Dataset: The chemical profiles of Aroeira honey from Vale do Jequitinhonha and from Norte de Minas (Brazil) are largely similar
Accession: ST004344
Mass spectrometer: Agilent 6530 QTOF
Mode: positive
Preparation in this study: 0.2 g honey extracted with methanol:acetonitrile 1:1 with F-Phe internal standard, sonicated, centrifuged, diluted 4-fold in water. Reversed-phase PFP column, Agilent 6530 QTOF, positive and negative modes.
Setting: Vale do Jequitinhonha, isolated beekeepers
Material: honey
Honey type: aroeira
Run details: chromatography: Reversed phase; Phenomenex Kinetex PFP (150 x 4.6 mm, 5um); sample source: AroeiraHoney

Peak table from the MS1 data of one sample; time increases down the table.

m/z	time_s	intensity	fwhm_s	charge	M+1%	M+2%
309.129	656	1.6e3	5	-	-	-
317.115	656	1.4e3	7	-	-	-
549.213	656	1.2e3	7	-	-	-
350.098	656	1.2e3	4	-	-	-
348.085	656	1.1e3	14	-	-	-
126.967	656	1.1e3	25	-	-	-
318.164	657	3.9e3	4	2	45	-
284.124	657	2.2e3	4	-	-	-
608.385	657	1.5e3	4	-	-	-
193.049	657	1.5e3	8	-	-	-
245.077	657	1.3e3	7	-	-	-
591.358	657	1.2e3	4	-	-	-
425.211	657	1.2e3	18	-	-	-
273.221	657	1.2e3	6	-	-	-
315.155	657	4.2e3	13	1	21	-
389.150	657	2.5e3	6	-	-	-
279.159	657	1.8e3	10	-	-	-
201.122	657	1.5e3	33	-	-	-
360.179	657	1.5e3	4	-	-	-
382.144	657	1.5e3	11	-	-	-
409.089	657	1.4e3	14	-	-	-
369.061	657	1.4e3	10	-	-	-
238.122	657	1.4e3	4	-	-	-
425.216	657	1.2e3	7	-	-	-
283.110	657	1.2e3	5	-	-	-
427.100	658	3.0e3	16	1	32	-
365.101	658	2.4e3	6	-	-	-
344.133	658	2.0e3	4	-	-	-
360.111	658	1.2e3	5	-	-	-
160.077	658	1.1e3	11	-	-	-
311.144	658	1.1e3	10	-	-	-
325.103	658	3.3e3	6	-	-	-
376.083	658	1.6e3	5	-	-	-
219.098	658	1.4e3	3	-	-	-
163.074	658	1.3e3	3	-	-	-
265.100	658	1.3e3	9	-	-	-
233.117	658	1.2e3	3	-	-	-
326.104	658	1.2e3	4	-	-	-
129.054	658	1.1e3	12	-	-	-
273.172	659	2.8e3	7	-	-	-
353.302	659	1.6e3	36	-	-	-
409.176	659	1.6e3	8	-	-	-
137.059	659	1.6e3	17	-	-	-
203.104	659	1.4e3	3	-	-	-
475.323	659	1.2e3	4	-	-	-
256.104	659	1.2e3	4	-	-	-
330.171	659	1.1e3	12	-	-	-
147.080	659	1.5e3	5	-	-	-
241.069	659	1.4e3	3	-	-	-
449.175	659	1.1e3	10	-	-	-
187.086	660	4.4e3	5	-	-	-
325.270	660	1.9e3	33	-	-	-
501.186	660	1.8e3	16	-	-	-
453.343	660	1.3e3	5	-	-	-
281.134	660	1.3e3	10	-	-	-
126.966	660	1.2e3	18	-	-	-
275.114	660	1.2e3	4	-	-	-
373.184	660	1.3e3	10	-	-	-
261.131	660	1.3e3	4	-	-	-
179.142	661	1.9e3	16	-	-	-
149.095	661	1.6e3	7	-	-	-
507.212	661	1.5e3	4	-	-	-
189.124	661	1.1e3	4	-	-	-
349.099	661	4.4e3	56	1	28	-
355.172	661	3.4e3	5	-	-	-
247.130	661	3.0e3	6	1	23	-
144.175	661	1.9e3	6	-	-	-
373.179	661	1.3e3	8	-	-	-
268.065	661	1.2e3	26	-	-	-
188.071	662	1.6e3	5	-	-	-
207.136	662	1.3e3	5	-	-	-
449.790	662	1.2e3	22	-	-	-
111.090	662	1.1e3	5	-	-	-
347.199	662	1.5e3	4	-	-	-
376.127	662	1.4e3	7	-	-	-
289.125	662	1.1e3	6	-	-	-
389.183	662	1.1e3	3	-	-	-
323.139	663	5.0e3	4	1	22	-
185.070	663	2.8e3	5	-	-	-
209.108	663	2.0e3	5	-	-	-
313.177	663	1.8e3	8	-	-	-
678.355	663	1.4e3	4	-	-	-
347.169	663	1.4e3	4	-	-	-
261.126	663	1.1e3	3	-	-	-
344.148	663	3.1e3	4	-	-	-
279.159	663	1.1e3	5	-	-	-
516.215	663	1.1e3	4	-	-	-
227.116	664	3.1e3	5	-	-	-
162.112	664	1.2e3	15	-	-	-
397.138	664	4.6e3	4	1	35	-
395.158	664	1.6e3	6	-	-	-
477.823	664	1.2e3	5	-	-	-
349.177	664	1.1e3	4	-	-	-
471.179	664	1.1e3	11	-	-	-
132.102	664	1.1e3	24	-	-	-
345.152	665	4.4e3	7	1	23	-
228.064	665	2.2e3	3	-	-	-
150.125	665	1.8e3	12	-	-	-
229.141	665	1.4e3	7	-	-	-
348.121	665	1.4e3	5	-	-	-
351.134	665	1.6e3	4	-	-	-
275.118	665	1.5e3	4	-	-	-
407.128	665	1.3e3	8	-	-	-
365.111	666	3.8e3	6	1	26	-
387.096	666	3.5e3	4	1	39	-
221.088	666	1.6e3	3	-	-	-
388.164	666	1.6e3	7	-	-	-
401.117	666	1.6e3	7	-	-	-
186.150	666	1.3e3	4	-	-	-
193.027	666	1.2e3	4	-	-	-
137.095	666	1.8e3	10	-	-	-
127.039	666	1.3e3	10	-	-	-
281.068	666	1.2e3	5	-	-	-
285.129	667	2.1e3	8	-	-	-
309.128	667	1.6e3	10	-	-	-
403.129	667	1.3e3	5	-	-	-
273.217	667	1.1e3	3	-	-	-
391.127	667	1.1e3	5	-	-	-
247.084	667	1.9e3	8	-	-	-
308.091	667	1.2e3	6	-	-	-
234.147	667	1.1e3	10	-	-	-
149.059	668	1.8e3	10	-	-	-
261.130	668	1.6e3	5	-	-	-
327.141	668	1.5e3	10	-	-	-
183.104	668	1.2e3	5	-	-	-
315.152	668	1.2e3	5	-	-	-
382.149	668	1.2e3	8	-	-	-
287.147	668	1.7e3	17	-	-	-
401.174	668	1.4e3	6	-	-	-
299.106	668	1.2e3	12	-	-	-
162.056	669	2.1e3	5	-	-	-
444.244	669	2.0e3	4	-	-	-
120.043	669	1.9e3	5	-	-	-
114.090	669	1.8e3	14	-	-	-
201.079	669	1.6e3	7	-	-	-
105.069	669	4.8e3	5	-	-	-
348.157	669	2.5e3	5	-	-	-
247.087	669	2.3e3	9	-	-	-
148.038	669	2.2e3	6	-	-	-
420.200	669	1.8e3	7	-	-	-
169.122	669	1.5e3	6	-	-	-
162.053	669	1.4e3	7	-	-	-
111.080	669	1.2e3	8	-	-	-
362.216	670	4.9e3	4	1	24	-
151.111	670	3.7e3	5	-	-	-
415.127	670	2.8e3	7	-	-	-
348.162	670	2.2e3	4	-	-	-
393.189	670	2.1e3	6	-	-	-
133.100	670	1.7e3	12	-	-	-
363.110	670	1.7e3	4	-	-	-
381.180	670	1.3e3	8	-	-	-
331.106	670	1.1e3	5	-	-	-
553.282	670	4.2e3	5	1	43	-
123.115	670	3.4e3	7	-	-	-
321.130	670	2.5e3	10	-	-	-
331.174	670	2.2e3	5	-	-	-
109.072	670	1.9e3	26	-	-	-
399.148	670	1.5e3	7	-	-	-
376.232	670	1.1e3	4	-	-	-
294.131	671	2.0e3	5	-	-	-
122.131	671	1.1e3	6	-	-	-
165.090	671	2.7e3	6	-	-	-
459.162	671	2.4e3	4	-	-	-
160.075	671	2.4e3	8	-	-	-
305.064	671	2.1e3	4	-	-	-
182.189	671	1.7e3	8	-	-	-
445.175	671	1.5e3	6	-	-	-
516.211	671	1.5e3	4	-	-	-
449.791	671	1.3e3	15	-	-	-
409.146	671	1.2e3	2	-	-	-
248.092	672	2.7e3	4	-	-	-
517.221	672	1.5e3	5	-	-	-
335.139	672	1.4e3	10	-	-	-
369.061	672	1.3e3	17	-	-	-
251.089	672	2.3e3	7	-	-	-
347.168	672	2.0e3	3	-	-	-
261.127	672	1.3e3	4	-	-	-
139.111	672	1.1e3	25	-	-	-
160.990	673	4.7e3	5	-	-	-
501.186	673	3.9e3	6	1	35	-
459.221	673	3.4e3	3	-	-	-
367.065	673	2.7e3	37	-	-	-
121.096	673	1.5e3	7	-	-	-
313.171	673	1.4e3	6	-	-	-
244.132	673	1.3e3	3	-	-	-
391.167	673	1.2e3	7	-	-	-
265.020	673	1.5e3	7	-	-	-
476.180	673	1.3e3	6	-	-	-
170.995	673	1.3e3	32	-	-	-
299.138	674	3.6e3	5	-	-	-
135.043	674	2.4e3	17	-	-	-
261.131	674	1.6e3	7	-	-	-
265.023	674	1.6e3	9	-	-	-
300.141	674	1.4e3	4	-	-	-
133.049	674	1.3e3	10	-	-	-
382.181	674	1.1e3	7	-	-	-
153.090	674	1.1e3	9	-	-	-
118.086	675	2.6e3	101	-	-	-
161.059	675	3.8e3	14	-	-	-
391.283	675	2.5e3	31	-	-	-
